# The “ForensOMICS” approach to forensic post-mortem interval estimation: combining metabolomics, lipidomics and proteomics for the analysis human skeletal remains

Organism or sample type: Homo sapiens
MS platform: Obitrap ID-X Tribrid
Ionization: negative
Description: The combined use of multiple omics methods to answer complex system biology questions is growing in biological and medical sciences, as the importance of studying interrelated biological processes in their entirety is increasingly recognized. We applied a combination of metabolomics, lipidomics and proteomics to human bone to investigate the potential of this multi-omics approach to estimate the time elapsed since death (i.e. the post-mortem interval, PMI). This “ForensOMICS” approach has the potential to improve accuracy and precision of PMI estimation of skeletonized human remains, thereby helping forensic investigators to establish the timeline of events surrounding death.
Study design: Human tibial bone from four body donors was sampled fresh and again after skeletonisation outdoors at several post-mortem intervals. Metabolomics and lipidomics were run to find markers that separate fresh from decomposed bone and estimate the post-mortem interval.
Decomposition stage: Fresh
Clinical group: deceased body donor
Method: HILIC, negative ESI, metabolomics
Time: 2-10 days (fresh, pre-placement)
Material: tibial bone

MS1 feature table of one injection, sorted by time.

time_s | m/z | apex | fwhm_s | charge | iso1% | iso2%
606 | 996.775 | 6.0e4 | 17 | - | - | -
606 | 658.589 | 6.1e4 | 5 | - | - | -
606 | 909.690 | 5.4e4 | 7 | - | - | -
606 | 916.730 | 5.2e4 | 10 | - | - | -
607 | 702.614 | 5.2e4 | 4 | 1 | 48 | -
607 | 1079.833 | 5.2e4 | 11 | - | - | -
608 | 915.726 | 8.2e4 | 11 | - | - | -
609 | 981.789 | 1.5e5 | 17 | 1 | 48 | -
609 | 1007.808 | 1.2e5 | 13 | 1 | 58 | -
609 | 941.739 | 8.1e4 | 12 | 1 | 83 | -
611 | 794.595 | 1.7e5 | 5 | - | - | -
611 | 514.891 | 1.3e5 | 15 | - | - | -
611 | 384.933 | 1.3e5 | 16 | - | - | -
611 | 719.628 | 8.6e4 | 4 | 1 | 41 | -
611 | 742.654 | 8.4e4 | 5 | 1 | 45 | -
611 | 798.509 | 7.4e4 | 75 | - | - | -
611 | 576.861 | 7.4e4 | 16 | - | - | -
611 | 700.599 | 7.2e4 | 5 | 1 | 53 | -
611 | 777.589 | 6.9e4 | 29 | - | - | -
611 | 368.888 | 6.7e4 | 17 | - | - | -
611 | 582.878 | 5.7e4 | 13 | - | - | -
611 | 634.610 | 5.4e4 | 4 | 1 | 59 | -
611 | 877.554 | 5.0e4 | 17 | - | - | -
611 | 774.625 | 4.4e4 | 5 | 1 | 56 | -
611 | 504.863 | 4.3e4 | 13 | - | - | -
611 | 758.462 | 3.9e4 | 32 | - | - | -
611 | 747.597 | 4.4e4 | 11 | - | - | -
611 | 919.598 | 3.9e4 | 8 | 1 | 73 | -
612 | 871.677 | 7.0e4 | 9 | - | - | -
612 | 887.719 | 1.1e5 | 5 | 1 | 64 | 26
612 | 803.599 | 7.5e4 | 6 | 1 | 60 | -
612 | 928.748 | 5.7e4 | 12 | - | - | -
612 | 883.710 | 4.3e4 | 10 | - | - | -
613 | 881.705 | 2.0e5 | 11 | - | - | -
614 | 993.753 | 1.0e5 | 9 | 1 | 73 | -
614 | 971.754 | 5.1e4 | 15 | - | - | -
614 | 927.745 | 9.8e4 | 9 | - | - | -
615 | 452.921 | 8.0e4 | 15 | - | - | -
615 | 943.736 | 5.0e4 | 12 | 1 | 72 | -
615 | 882.708 | 1.2e5 | 11 | - | - | -
615 | 436.875 | 4.5e4 | 13 | - | - | -
616 | 481.329 | 6.1e4 | 16 | 1 | 35 | -
616 | 1013.797 | 6.4e4 | 33 | - | - | -
616 | 530.368 | 5.0e4 | 17 | - | - | -
617 | 783.689 | 5.6e4 | 6 | - | - | -
617 | 912.755 | 4.7e4 | 6 | - | - | -
617 | 956.765 | 4.4e4 | 10 | - | - | -
619 | 782.685 | 1.0e5 | 6 | - | - | -
619 | 939.774 | 9.6e4 | 13 | 1 | 29 | -
619 | 676.622 | 5.6e4 | 4 | - | - | -
620 | 911.750 | 6.5e4 | 13 | - | - | -
620 | 792.608 | 9.6e4 | 94 | 1 | 55 | -
620 | 1064.835 | 7.2e4 | 12 | - | - | -
621 | 416.282 | 1.1e5 | 56 | 1 | 29 | -
621 | 757.461 | 6.9e4 | 49 | - | - | -
621 | 752.675 | 6.7e4 | 5 | 1 | 65 | -
622 | 868.591 | 3.9e4 | 18 | - | - | -
622 | 1038.822 | 1.6e5 | 15 | 1 | 52 | -
622 | 838.615 | 1.1e5 | 87 | - | - | -
622 | 527.288 | 5.4e4 | 11 | 1 | 29 | -
622 | 883.599 | 4.8e4 | 14 | - | - | -
622 | 1065.836 | 4.7e4 | 11 | - | - | -
623 | 912.603 | 2.0e5 | 38 | 1 | 71 | 39
623 | 833.652 | 1.8e5 | 46 | - | - | -
623 | 937.626 | 1.7e5 | 44 | - | - | -
623 | 726.659 | 1.5e5 | 4 | 1 | 51 | -
623 | 939.628 | 8.6e4 | 32 | 1 | 45 | -
623 | 1061.827 | 7.4e4 | 13 | - | - | -
623 | 895.579 | 6.5e4 | 46 | 1 | 81 | -
623 | 704.654 | 5.9e4 | 3 | 1 | 38 | -
623 | 1119.882 | 5.4e4 | 39 | - | - | -
623 | 1191.922 | 5.4e4 | 17 | - | - | -
623 | 981.673 | 5.3e4 | 8 | - | - | -
623 | 778.593 | 4.3e4 | 9 | - | - | -
623 | 998.686 | 4.2e4 | 15 | - | - | -
623 | 908.641 | 3.8e4 | 18 | - | - | -
623 | 652.623 | 1.8e5 | 5 | 1 | 34 | -
623 | 823.540 | 7.7e4 | 62 | 1 | 73 | -
623 | 995.807 | 6.8e4 | 11 | - | - | -
624 | 1027.740 | 7.1e4 | 11 | 1 | 47 | -
625 | 759.613 | 5.3e4 | 14 | - | - | -
625 | 717.566 | 4.8e4 | 20 | - | - | -
625 | 984.761 | 1.7e5 | 47 | - | - | -
625 | 757.673 | 1.1e5 | 4 | 1 | 23 | -
625 | 724.644 | 5.4e4 | 5 | 1 | 52 | -
625 | 895.724 | 4.1e4 | 8 | - | - | -
625 | 951.398 | 4.0e4 | 11 | 1 | 59 | -
626 | 756.670 | 1.3e5 | 5 | - | - | -
626 | 692.617 | 5.4e4 | 7 | 1 | 54 | -
626 | 809.616 | 1.8e5 | 6 | 1 | 34 | -
627 | 986.770 | 2.0e5 | 21 | - | - | -
627 | 733.644 | 1.4e5 | 5 | 1 | 44 | 17
627 | 824.591 | 1.0e5 | 5 | 1 | 65 | -
627 | 788.641 | 8.0e4 | 5 | 1 | 45 | -
627 | 761.614 | 7.1e4 | 3 | - | - | -
627 | 1047.839 | 4.1e4 | 17 | - | - | -
627 | 728.554 | 4.0e4 | 5 | - | - | -
627 | 648.626 | 2.3e5 | 6 | 1 | 42 | 12
627 | 699.837 | 7.1e4 | 6 | - | - | -
627 | 942.809 | 4.8e4 | 6 | 1 | 58 | -
627 | 839.615 | 4.2e4 | 53 | - | - | -
627 | 694.863 | 3.9e4 | 5 | - | - | -
628 | 689.483 | 7.7e4 | 5 | - | - | -
628 | 1044.700 | 6.9e4 | 33 | - | - | -
629 | 760.612 | 7.7e4 | 5 | - | - | -
629 | 996.812 | 5.1e4 | 11 | - | - | -
629 | 767.576 | 5.3e4 | 41 | - | - | -
630 | 791.605 | 1.9e5 | 77 | - | - | -
630 | 866.590 | 1.3e5 | 74 | - | - | -
630 | 1014.801 | 4.4e4 | 6 | - | - | -
630 | 832.655 | 3.9e4 | 21 | - | - | -
631 | 692.654 | 5.4e4 | 5 | 1 | 55 | -
631 | 922.745 | 4.7e4 | 10 | - | - | -
632 | 677.549 | 5.5e4 | 5 | 1 | 63 | -
633 | 943.757 | 2.1e5 | 9 | 1 | 65 | 21
633 | 917.742 | 1.2e5 | 10 | 1 | 66 | -
633 | 666.638 | 5.6e4 | 4 | 1 | 43 | -
635 | 424.909 | 5.7e4 | 112 | 1 | 18 | -
636 | 766.690 | 8.4e4 | 6 | 1 | 52 | -
636 | 699.623 | 5.1e4 | 5 | - | - | -
638 | 973.767 | 9.2e4 | 12 | - | - | -
638 | 997.684 | 5.3e4 | 21 | - | - | -
638 | 686.620 | 5.1e4 | 5 | 1 | 43 | -
639 | 740.675 | 1.2e5 | 5 | 1 | 48 | 21
640 | 899.707 | 9.1e4 | 12 | 1 | 65 | 51
640 | 770.685 | 7.4e4 | 5 | 1 | 52 | -
640 | 974.770 | 5.8e4 | 14 | - | - | -
641 | 981.792 | 7.5e4 | 13 | - | - | -
641 | 692.654 | 3.9e4 | 5 | - | - | -
642 | 834.655 | 1.4e5 | 38 | - | - | -
642 | 738.659 | 9.4e4 | 5 | 1 | 51 | -
642 | 831.652 | 4.8e4 | 19 | - | - | -
642 | 698.620 | 8.7e4 | 5 | - | - | -
644 | 881.662 | 7.6e4 | 82 | - | - | -
646 | 954.742 | 1.8e5 | 15 | - | - | -
646 | 978.758 | 1.5e5 | 18 | - | - | -
646 | 965.790 | 8.7e4 | 12 | 1 | 48 | 19
649 | 977.756 | 1.1e5 | 16 | - | - | -
653 | 710.664 | 4.3e4 | 5 | 1 | 54 | -
653 | 949.767 | 7.9e4 | 12 | 1 | 68 | -
654 | 754.690 | 6.9e4 | 5 | 1 | 49 | -
654 | 945.772 | 5.4e4 | 12 | 1 | 54 | -
655 | 784.701 | 1.2e5 | 5 | 1 | 48 | 14
655 | 755.544 | 1.2e5 | 52 | 1 | 48 | -
655 | 680.654 | 1.0e5 | 5 | 1 | 57 | 15
655 | 774.672 | 4.1e4 | 6 | 1 | 58 | 46
657 | 712.636 | 8.9e4 | 5 | 1 | 55 | 42
659 | 832.563 | 9.9e4 | 50 | - | - | -
660 | 781.569 | 5.0e4 | 62 | - | - | -
660 | 356.922 | 4.7e4 | 80 | - | - | -
662 | 831.561 | 1.5e5 | 54 | - | - | -
662 | 753.545 | 2.2e5 | 55 | - | - | -
665 | 694.669 | 4.0e4 | 5 | 1 | 54 | -
665 | 794.722 | 7.9e4 | 5 | 1 | 57 | -
666 | 820.737 | 7.8e4 | 5 | 1 | 55 | -
666 | 833.563 | 4.0e4 | 45 | - | - | -
666 | 927.738 | 5.7e4 | 11 | 1 | 62 | -
666 | 981.773 | 4.2e4 | 15 | - | - | -
667 | 938.769 | 9.0e4 | 11 | 1 | 38 | -
667 | 990.800 | 8.3e4 | 22 | 1 | 46 | -
669 | 754.547 | 1.3e5 | 52 | - | - | -
669 | 768.706 | 1.2e5 | 5 | 1 | 49 | 16
669 | 724.680 | 6.7e4 | 6 | 1 | 51 | -
669 | 798.716 | 5.4e4 | 5 | 1 | 49 | -
669 | 606.322 | 4.3e4 | 34 | - | - | -
669 | 758.677 | 4.1e4 | 6 | 1 | 72 | -
669 | 954.757 | 1.2e5 | 14 | 1 | 83 | 38
669 | 846.752 | 1.0e5 | 8 | 1 | 59 | 19
669 | 766.690 | 4.5e4 | 5 | - | - | -
674 | 799.592 | 4.8e4 | 26 | - | - | -
676 | 492.897 | 4.9e4 | 69 | - | - | -
677 | 648.368 | 7.5e4 | 28 | 1 | 44 | 43
677 | 823.615 | 7.4e4 | 26 | - | - | -
677 | 430.926 | 4.0e4 | 65 | - | - | -
677 | 919.598 | 6.5e4 | 33 | 1 | 74 | 43
677 | 845.634 | 4.6e4 | 33 | - | - | -
678 | 820.736 | 5.7e4 | 4 | 1 | 56 | -
678 | 855.558 | 5.1e4 | 17 | - | - | -
679 | 798.592 | 1.3e5 | 28 | - | - | -
679 | 394.261 | 1.0e5 | 77 | - | - | -
679 | 409.289 | 4.1e4 | 19 | - | - | -
680 | 822.611 | 1.3e5 | 27 | - | - | -
680 | 911.677 | 5.5e4 | 21 | - | - | -
680 | 824.617 | 3.8e4 | 20 | 1 | 41 | -
681 | 844.631 | 8.1e4 | 33 | - | - | -
681 | 870.631 | 7.0e4 | 16 | - | - | -
681 | 894.650 | 4.8e4 | 13 | - | - | -
682 | 874.610 | 1.7e5 | 36 | 1 | 44 | -
683 | 782.721 | 6.9e4 | 4 | 1 | 45 | -
683 | 812.732 | 5.6e4 | 5 | 1 | 54 | -
683 | 560.884 | 4.3e4 | 65 | - | - | -
683 | 570.844 | 5.7e4 | 70 | - | - | -
685 | 588.895 | 5.3e4 | 59 | - | - | -
687 | 750.695 | 4.5e4 | 5 | 1 | 51 | -
692 | 822.752 | 1.3e5 | 6 | 1 | 53 | 14
693 | 838.739 | 3.9e4 | 5 | 1 | 56 | 44
694 | 452.921 | 1.5e5 | 72 | - | - | -
696 | 506.860 | 4.4e4 | 46 | - | - | -
697 | 796.737 | 7.9e4 | 5 | 1 | 51 | -
698 | 752.711 | 5.2e4 | 6 | 1 | 60 | -
699 | 442.892 | 7.6e4 | 63 | - | - | -
700 | 644.849 | 1.2e5 | 61 | - | - | -
703 | 702.807 | 4.1e4 | 20 | - | - | -
703 | 576.861 | 1.7e5 | 66 | - | - | -
703 | 582.878 | 1.6e5 | 61 | - | - | -
703 | 712.836 | 7.1e4 | 55 | - | - | -
704 | 634.820 | 6.7e4 | 17 | - | - | -
704 | 430.858 | 5.6e4 | 63 | - | - | -
705 | 559.344 | 1.2e5 | 80 | - | - | -
705 | 411.268 | 5.1e4 | 21 | - | - | -
705 | 726.384 | 4.0e4 | 9 | 1 | 63 | -
706 | 650.866 | 9.2e4 | 59 | - | - | -
706 | 894.649 | 4.8e4 | 12 | - | - | -
706 | 370.242 | 4.6e4 | 20 | - | - | -
706 | 867.631 | 2.2e5 | 15 | 1 | 70 | 65
706 | 520.908 | 8.6e4 | 63 | - | - | -
706 | 498.846 | 7.1e4 | 59 | - | - | -
706 | 510.879 | 6.8e4 | 57 | - | - | -
706 | 566.833 | 6.6e4 | 58 | - | - | -
706 | 848.767 | 5.8e4 | 6 | 1 | 76 | -
706 | 780.823 | 4.8e4 | 20 | - | - | -
706 | 494.834 | 4.7e4 | 9 | - | - | -
706 | 706.818 | 4.6e4 | 25 | - | - | -
707 | 825.584 | 1.2e5 | 13 | 1 | 54 | -
707 | 909.677 | 1.0e5 | 13 | 1 | 75 | 72
707 | 482.331 | 6.9e4 | 17 | - | - | -
707 | 823.617 | 6.5e4 | 18 | - | - | -
707 | 978.761 | 5.5e4 | 15 | - | - | -
707 | 640.837 | 6.8e4 | 53 | - | - | -
708 | 369.239 | 2.0e5 | 51 | - | - | -
708 | 508.348 | 7.9e4 | 18 | - | - | -
708 | 578.866 | 5.3e4 | 55 | - | - | -
709 | 481.329 | 1.8e5 | 16 | - | - | -
709 | 368.245 | 1.2e5 | 24 | - | - | -
709 | 483.326 | 7.5e4 | 14 | - | - | -
709 | 827.584 | 6.7e4 | 13 | - | - | -
709 | 945.644 | 6.1e4 | 13 | 1 | 93 | 29
709 | 718.853 | 5.4e4 | 22 | - | - | -
709 | 436.875 | 1.2e5 | 65 | - | - | -
709 | 504.863 | 1.2e5 | 60 | - | - | -
709 | 439.282 | 6.9e4 | 17 | - | - | -
709 | 977.758 | 5.8e4 | 13 | - | - | -
709 | 708.824 | 4.7e4 | 20 | - | - | -
710 | 572.849 | 8.9e4 | 58 | - | - | -
710 | 560.347 | 4.8e4 | 23 | 1 | 35 | -
711 | 638.831 | 6.2e4 | 60 | - | - | -
726 | 520.908 | 9.6e4 | 18 | - | - | -
727 | 374.905 | 9.4e4 | 20 | - | - | -
727 | 712.836 | 8.6e4 | 16 | 1 | 15 | -
730 | 492.897 | 4.7e4 | 19 | - | - | -
730 | 498.846 | 6.3e4 | 19 | - | - | -
731 | 831.561 | 4.5e4 | 14 | - | - | -
731 | 438.872 | 4.2e4 | 19 | - | - | -
731 | 494.834 | 4.1e4 | 18 | - | - | -
731 | 566.833 | 7.5e4 | 17 | - | - | -
731 | 560.347 | 5.0e4 | 17 | - | - | -
731 | 411.268 | 4.4e4 | 16 | - | - | -
732 | 582.878 | 1.6e5 | 18 | - | - | -
732 | 368.888 | 1.5e5 | 21 | - | - | -
732 | 436.875 | 1.3e5 | 20 | - | - | -
732 | 442.892 | 8.9e4 | 19 | - | - | -
732 | 588.895 | 5.4e4 | 17 | - | - | -
733 | 572.849 | 1.0e5 | 17 | 1 | 12 | -
733 | 706.818 | 5.4e4 | 16 | - | - | -
733 | 702.807 | 4.9e4 | 16 | 1 | 22 | 60
734 | 911.677 | 8.2e4 | 14 | - | - | -
734 | 910.680 | 7.7e4 | 14 | - | - | -
734 | 506.860 | 4.6e4 | 17 | - | - | -
734 | 562.820 | 4.1e4 | 16 | - | - | -
734 | 869.630 | 1.5e5 | 14 | - | - | -
734 | 644.849 | 1.2e5 | 17 | - | - | -
734 | 796.594 | 7.5e4 | 14 | - | - | -
734 | 753.545 | 7.1e4 | 14 | - | - | -
734 | 370.885 | 5.6e4 | 21 | - | - | -
734 | 708.824 | 5.4e4 | 15 | - | - | -
734 | 560.884 | 4.5e4 | 17 | - | - | -
734 | 370.242 | 4.1e4 | 16 | - | - | -
734 | 568.833 | 4.0e4 | 16 | - | - | -
735 | 384.933 | 1.7e5 | 96 | - | - | -
735 | 483.326 | 7.4e4 | 14 | 1 | 37 | -
735 | 826.587 | 6.9e4 | 13 | - | - | -
735 | 439.282 | 6.4e4 | 14 | - | - | -
735 | 482.331 | 5.9e4 | 14 | - | - | -
735 | 578.866 | 5.4e4 | 17 | - | - | -
735 | 640.837 | 6.7e4 | 16 | - | - | -
735 | 780.823 | 5.4e4 | 15 | - | - | -
735 | 912.679 | 5.4e4 | 12 | - | - | -
735 | 828.585 | 3.9e4 | 13 | 1 | 44 | -
736 | 797.591 | 5.4e4 | 14 | - | - | -
736 | 481.329 | 1.9e5 | 13 | - | - | -
736 | 559.344 | 1.4e5 | 17 | - | - | -
736 | 795.592 | 1.3e5 | 14 | - | - | -
736 | 909.678 | 1.1e5 | 14 | - | - | -
736 | 508.348 | 7.9e4 | 15 | - | - | -
736 | 945.646 | 7.6e4 | 12 | 1 | 67 | -
736 | 634.820 | 6.4e4 | 16 | - | - | -
736 | 412.121 | 6.2e4 | 20 | - | - | -
736 | 977.758 | 5.9e4 | 13 | 1 | 83 | 57
736 | 894.650 | 5.8e4 | 12 | 1 | 67 | -
736 | 718.853 | 5.8e4 | 16 | - | - | -
736 | 517.298 | 5.2e4 | 17 | - | - | -
736 | 530.368 | 4.8e4 | 16 | 1 | 43 | -
736 | 903.599 | 4.4e4 | 8 | - | - | -
737 | 369.239 | 1.9e5 | 17 | - | - | -
737 | 504.863 | 1.3e5 | 17 | - | - | -
737 | 368.245 | 1.2e5 | 16 | - | - | -
737 | 825.584 | 8.8e4 | 14 | - | - | -
737 | 394.261 | 8.1e4 | 16 | - | - | -
737 | 870.632 | 8.0e4 | 14 | 1 | 44 | -
737 | 510.879 | 7.2e4 | 17 | - | - | -
737 | 827.584 | 5.9e4 | 14 | - | - | -
737 | 648.368 | 5.1e4 | 15 | 1 | 65 | 54
737 | 606.322 | 4.2e4 | 16 | - | - | -
737 | 770.794 | 3.9e4 | 14 | - | - | -
738 | 576.861 | 1.7e5 | 19 | 1 | 14 | -
738 | 650.866 | 9.9e4 | 16 | 1 | 16 | -
738 | 638.831 | 5.7e4 | 17 | - | - | -
738 | 508.874 | 1.9e5 | 21 | - | - | -
738 | 726.385 | 4.9e4 | 16 | - | - | -
745 | 927.762 | 4.3e4 | 4 | 1 | 62 | 19
745 | 901.746 | 4.0e4 | 4 | 1 | 62 | 27
751 | 368.888 | 1.5e5 | 21 | 1 | 5 | -
752 | 506.860 | 4.7e4 | 18 | - | - | -
752 | 510.879 | 7.7e4 | 18 | - | - | -
752 | 412.121 | 6.5e4 | 20 | - | - | -
753 | 644.849 | 1.2e5 | 18 | - | - | -
753 | 368.081 | 5.8e4 | 21 | - | - | -
753 | 438.872 | 4.7e4 | 19 | - | - | -
754 | 726.384 | 4.8e4 | 17 | - | - | -
756 | 452.921 | 1.7e5 | 21 | - | - | -
756 | 436.875 | 1.4e5 | 20 | - | - | -
756 | 430.926 | 4.4e4 | 19 | - | - | -
757 | 560.884 | 4.1e4 | 18 | - | - | -
758 | 384.933 | 1.7e5 | 21 | - | - | -
758 | 442.892 | 9.2e4 | 19 | - | - | -
758 | 566.833 | 7.6e4 | 18 | - | - | -
758 | 498.846 | 7.1e4 | 18 | - | - | -
758 | 508.874 | 2.0e5 | 20 | - | - | -
758 | 424.909 | 5.5e4 | 22 | - | - | -
758 | 500.848 | 3.9e4 | 18 | - | - | -
759 | 712.836 | 8.0e4 | 17 | - | - | -
759 | 426.846 | 4.0e4 | 19 | - | - | -
759 | 576.861 | 1.8e5 | 18 | - | - | -
759 | 588.895 | 7.1e4 | 18 | - | - | -
759 | 570.843 | 5.6e4 | 20 | - | - | -
759 | 430.858 | 5.4e4 | 21 | - | - | -
759 | 770.794 | 4.7e4 | 16 | - | - | -
760 | 776.811 | 3.9e4 | 15 | - | - | -
761 | 374.905 | 9.2e4 | 19 | - | - | -
761 | 648.368 | 6.3e4 | 17 | - | - | -
761 | 765.576 | 5.8e4 | 18 | 1 | 36 | -
761 | 617.353 | 4.8e4 | 17 | - | - | -
761 | 981.675 | 4.6e4 | 24 | - | - | -
761 | 865.587 | 4.2e4 | 4 | - | - | -
761 | 684.424 | 4.1e4 | 15 | - | - | -
761 | 755.544 | 3.9e4 | 15 | 1 | 47 | -
761 | 732.438 | 3.9e4 | 8 | - | - | -
761 | 909.677 | 1.8e5 | 9 | 1 | 65 | -
761 | 559.344 | 1.8e5 | 18 | 1 | 30 | 11
761 | 658.397 | 1.4e5 | 18 | 1 | 53 | 21
761 | 945.646 | 1.0e5 | 8 | 1 | 65 | 29
761 | 979.672 | 9.9e4 | 24 | - | - | -
761 | 517.298 | 6.4e4 | 18 | 1 | 34 | -
761 | 873.607 | 5.7e4 | 15 | 1 | 66 | 33
761 | 530.368 | 5.5e4 | 16 | - | - | -
761 | 494.834 | 5.0e4 | 17 | - | - | -
761 | 684.337 | 4.8e4 | 15 | - | - | -
761 | 987.692 | 4.7e4 | 9 | 1 | 62 | 41
761 | 831.653 | 4.0e4 | 20 | - | - | -
761 | 1192.924 | 4.0e4 | 19 | 1 | 64 | -
761 | 1069.729 | 3.9e4 | 7 | 1 | 66 | -
762 | 369.239 | 2.2e5 | 16 | - | - | -
762 | 869.630 | 1.9e5 | 15 | 1 | 58 | -
762 | 795.592 | 1.0e5 | 11 | 1 | 67 | -
762 | 508.348 | 9.0e4 | 15 | - | - | -
762 | 394.261 | 9.0e4 | 17 | - | - | -
762 | 439.282 | 8.7e4 | 9 | 1 | 34 | 42
762 | 1091.844 | 4.1e4 | 6 | 1 | 80 | 87
762 | 936.697 | 4.0e4 | 11 | - | - | -
762 | 582.878 | 1.8e5 | 18 | - | - | -
762 | 504.863 | 1.3e5 | 19 | - | - | -
762 | 572.849 | 1.1e5 | 18 | 1 | 14 | -
762 | 708.824 | 5.6e4 | 16 | - | - | -
762 | 831.561 | 4.4e4 | 9 | 1 | 72 | 30
763 | 481.329 | 2.3e5 | 11 | 1 | 35 | 37
763 | 638.831 | 6.9e4 | 18 | - | - | -
763 | 634.820 | 6.9e4 | 17 | - | - | -
763 | 894.649 | 6.6e4 | 8 | - | - | -
763 | 409.289 | 4.9e4 | 10 | 1 | 20 | 40
763 | 646.853 | 4.1e4 | 16 | - | - | -
763 | 568.834 | 4.0e4 | 17 | - | - | -
763 | 606.322 | 4.0e4 | 16 | 1 | 50 | -
763 | 718.853 | 7.2e4 | 16 | - | - | -
763 | 411.268 | 5.7e4 | 14 | - | - | -
763 | 370.242 | 5.6e4 | 16 | - | - | -
763 | 871.631 | 4.7e4 | 11 | 1 | 37 | -
763 | 636.820 | 4.4e4 | 17 | 2 | 46 | -
763 | 530.865 | 4.0e4 | 19 | 2 | 58 | -
764 | 911.677 | 1.1e5 | 9 | 1 | 57 | -
764 | 977.758 | 9.2e4 | 8 | 1 | 79 | 61
